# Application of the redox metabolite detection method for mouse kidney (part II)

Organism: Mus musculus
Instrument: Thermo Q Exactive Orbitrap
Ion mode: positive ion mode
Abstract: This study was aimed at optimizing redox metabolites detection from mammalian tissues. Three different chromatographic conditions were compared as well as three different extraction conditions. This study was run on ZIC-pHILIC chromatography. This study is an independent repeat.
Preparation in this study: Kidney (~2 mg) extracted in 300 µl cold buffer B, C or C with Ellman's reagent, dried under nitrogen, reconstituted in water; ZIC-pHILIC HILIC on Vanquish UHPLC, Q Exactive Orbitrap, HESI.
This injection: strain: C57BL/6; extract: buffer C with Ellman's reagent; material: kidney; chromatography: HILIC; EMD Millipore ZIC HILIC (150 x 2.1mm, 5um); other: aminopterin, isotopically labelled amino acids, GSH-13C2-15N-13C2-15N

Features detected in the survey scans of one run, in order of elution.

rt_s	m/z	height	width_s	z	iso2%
491	302.087	2.1e5	12	-	-
491	200.165	1.7e5	38	-	-
491	305.171	1.4e5	9	-	-
491	320.170	1.3e5	10	-	-
491	315.211	1.2e5	21	-	-
491	139.050	1.1e5	38	-	-
491	282.221	1.0e5	37	-	-
491	189.087	9.3e4	6	-	-
491	380.241	9.2e4	18	-	-
491	200.184	8.0e4	25	-	-
493	318.166	3.6e5	16	1	-
493	131.082	2.0e5	15	-	-
493	195.123	1.8e5	47	-	-
493	436.342	1.1e5	33	-	-
493	410.167	1.0e5	13	-	-
493	160.097	7.4e4	10	-	-
494	284.124	4.6e5	12	-	-
494	168.077	2.6e5	15	-	-
494	388.173	2.1e5	15	-	-
494	199.169	1.6e5	49	-	-
494	378.943	1.3e5	13	-	-
494	241.154	1.2e5	38	-	-
494	375.187	1.1e5	9	-	-
494	300.165	1.0e5	15	-	-
494	517.430	9.2e4	36	-	-
494	177.149	9.1e4	19	-	-
494	428.037	8.1e4	9	-	-
494	186.106	8.1e4	19	-	-
494	329.182	7.9e4	9	-	-
494	249.108	7.8e4	15	-	-
494	272.134	7.0e4	9	-	-
496	227.114	9.6e5	18	1	-
496	596.077	8.4e5	16	1	-
496	350.138	6.8e5	13	-	-
496	275.124	6.6e5	16	1	-
496	245.113	4.4e5	15	-	-
496	386.167	2.8e5	12	-	-
496	234.108	2.3e5	33	-	-
496	410.136	1.9e5	13	-	-
496	521.014	1.5e5	10	-	-
